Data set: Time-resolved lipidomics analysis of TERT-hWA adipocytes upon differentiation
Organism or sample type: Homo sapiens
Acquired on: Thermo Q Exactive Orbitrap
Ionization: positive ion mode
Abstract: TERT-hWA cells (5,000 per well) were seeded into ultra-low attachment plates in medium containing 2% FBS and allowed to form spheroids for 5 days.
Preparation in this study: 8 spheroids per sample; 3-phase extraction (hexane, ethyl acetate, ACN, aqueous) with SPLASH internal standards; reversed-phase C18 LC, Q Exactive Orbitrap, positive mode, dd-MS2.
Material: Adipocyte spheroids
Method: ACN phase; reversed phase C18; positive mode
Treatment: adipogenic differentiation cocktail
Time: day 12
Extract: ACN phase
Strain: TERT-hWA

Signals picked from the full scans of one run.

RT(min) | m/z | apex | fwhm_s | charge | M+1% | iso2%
23.47 | 672.7780 | 4.7e4 | 45 | - | - | -
23.47 | 353.2302 | 4.3e4 | 24 | - | - | -
23.51 | 326.2543 | 5.0e4 | 154 | - | - | -
23.51 | 409.2718 | 4.3e4 | 13 | - | - | -
23.55 | 563.3709 | 4.6e4 | 72 | - | - | -
23.55 | 334.2226 | 4.4e4 | 13 | - | - | -
23.60 | 291.1568 | 4.5e4 | 40 | - | - | -
23.60 | 267.2686 | 4.1e4 | 24 | - | - | -
23.64 | 332.9159 | 5.6e4 | 40 | - | - | -
23.69 | 402.3582 | 5.6e4 | 111 | - | - | -
23.69 | 392.2286 | 5.0e4 | 19 | - | - | -
23.69 | 297.2057 | 4.8e4 | 32 | - | - | -
23.69 | 374.3268 | 4.8e4 | 24 | - | - | -
23.69 | 380.2284 | 4.5e4 | 16 | - | - | -
23.69 | 330.1913 | 4.1e4 | 24 | - | - | -
23.73 | 348.2021 | 6.0e4 | 127 | - | - | -
23.73 | 327.3819 | 5.4e4 | 388 | - | - | -
23.73 | 268.1545 | 4.9e4 | 50 | - | - | -
23.73 | 253.1207 | 4.6e4 | 56 | - | - | -
23.73 | 329.2107 | 4.5e4 | 35 | - | - | -
23.78 | 538.8003 | 5.6e4 | 66 | - | - | -
23.78 | 429.3193 | 5.1e4 | 64 | - | - | -
23.78 | 307.1518 | 4.8e4 | 29 | - | - | -
23.78 | 364.1754 | 4.2e4 | 32 | - | - | -
23.78 | 635.8802 | 4.1e4 | 13 | - | - | -
23.82 | 319.2846 | 6.9e4 | 61 | - | - | -
23.82 | 252.1810 | 5.2e4 | 32 | - | - | -
23.82 | 379.2531 | 5.0e4 | 119 | - | - | -
23.82 | 290.2773 | 4.3e4 | 16 | - | - | -
23.86 | 651.8674 | 1.1e5 | 900 | - | - | -
23.86 | 300.2536 | 6.3e4 | 32 | - | - | -
23.86 | 286.1651 | 5.5e4 | 29 | - | - | -
23.86 | 555.1772 | 5.0e4 | 133 | - | - | -
23.86 | 289.1412 | 4.4e4 | 27 | - | - | -
23.91 | 462.1472 | 6.1e4 | 32 | - | - | -
23.91 | 421.8888 | 5.4e4 | 104 | - | - | -
23.91 | 279.1938 | 4.5e4 | 104 | - | - | -
23.95 | 406.2805 | 5.9e4 | 90 | - | - | -
23.95 | 353.1940 | 5.8e4 | 61 | - | - | -
23.95 | 276.1445 | 4.6e4 | 42 | - | - | -
24.00 | 344.0350 | 5.7e4 | 300 | - | - | -
24.00 | 409.2719 | 4.1e4 | 45 | - | - | -
24.04 | 684.8041 | 9.0e4 | 868 | - | - | -
24.04 | 305.2453 | 7.5e4 | 699 | - | - | -
24.04 | 468.8156 | 5.8e4 | 311 | - | - | -
24.04 | 352.2337 | 5.3e4 | 218 | - | - | -
24.04 | 441.2106 | 4.9e4 | 88 | - | - | -
24.04 | 258.2068 | 4.6e4 | 53 | - | - | -
24.04 | 301.9881 | 3.8e4 | 19 | - | - | -
24.08 | 563.8224 | 4.9e4 | 40 | - | - | -
24.13 | 286.2743 | 4.7e4 | 32 | - | - | -
24.13 | 613.1836 | 4.6e4 | 16 | - | - | -
24.13 | 568.3248 | 4.0e4 | 29 | - | - | -
24.17 | 513.3717 | 8.6e4 | 777 | - | - | -
24.17 | 328.2484 | 5.8e4 | 74 | - | - | -
24.17 | 672.5265 | 4.8e4 | 101 | - | - | -
24.17 | 303.9851 | 4.8e4 | 16 | - | - | -
24.22 | 330.2640 | 4.9e4 | 69 | - | - | -
24.26 | 505.8636 | 1.4e5 | 947 | - | - | -
24.26 | 536.8034 | 6.1e4 | 406 | - | - | -
24.26 | 563.3707 | 6.0e4 | 48 | - | - | -
24.26 | 1032.7728 | 4.6e4 | 27 | - | - | -
24.26 | 377.2689 | 4.6e4 | 35 | - | - | -
24.26 | 389.1122 | 4.2e4 | 35 | - | - | -
24.31 | 702.5370 | 5.6e4 | 167 | - | - | -
24.31 | 357.2038 | 5.4e4 | 101 | - | - | -
24.31 | 407.2792 | 5.1e4 | 32 | - | - | -
24.31 | 257.2114 | 5.0e4 | 61 | - | - | -
24.31 | 585.4773 | 5.0e4 | 37 | - | - | -
24.35 | 974.8144 | 5.4e4 | 45 | - | - | -
24.35 | 307.3041 | 5.0e4 | 42 | - | - | -
24.35 | 353.2299 | 4.3e4 | 16 | - | - | -
24.39 | 263.1628 | 4.4e4 | 19 | - | - | -
24.44 | 480.8414 | 1.5e5 | 1255 | - | - | -
24.44 | 682.8070 | 1.3e5 | 908 | - | - | -
24.44 | 478.9274 | 4.4e4 | 19 | - | - | -
24.48 | 583.8799 | 1.4e5 | 910 | - | - | -
24.48 | 257.1748 | 4.4e4 | 24 | - | - | -
24.48 | 268.1991 | 4.4e4 | 32 | - | - | -
24.53 | 488.9562 | 8.0e4 | 608 | - | - | -
24.53 | 355.1732 | 5.7e4 | 32 | - | - | -
24.53 | 845.8001 | 5.2e4 | 35 | - | - | -
24.53 | 830.8085 | 5.2e4 | 90 | - | - | -
24.53 | 635.8801 | 4.8e4 | 27 | - | - | -
24.53 | 281.2108 | 4.2e4 | 27 | - | - | -
24.57 | 295.9427 | 5.7e4 | 223 | - | - | -
24.57 | 665.4613 | 5.2e4 | 58 | - | - | -
24.57 | 670.8381 | 4.6e4 | 29 | - | - | -
24.62 | 439.8724 | 6.3e4 | 231 | - | - | -
24.62 | 381.3412 | 4.9e4 | 27 | - | - | -
24.66 | 886.7678 | 5.9e4 | 88 | - | - | -
24.66 | 601.4721 | 5.6e4 | 154 | - | - | -
24.66 | 301.9883 | 4.7e4 | 32 | - | - | -
24.70 | 456.2304 | 5.1e4 | 32 | - | - | -
24.70 | 555.1775 | 5.0e4 | 42 | - | - | -
24.70 | 339.1782 | 4.5e4 | 16 | - | - | -
24.70 | 659.5143 | 4.5e4 | 19 | - | - | -
24.75 | 252.0507 | 5.5e4 | 53 | - | - | -
24.75 | 379.2529 | 5.4e4 | 45 | - | - | -
24.75 | 563.8222 | 4.5e4 | 27 | - | - | -
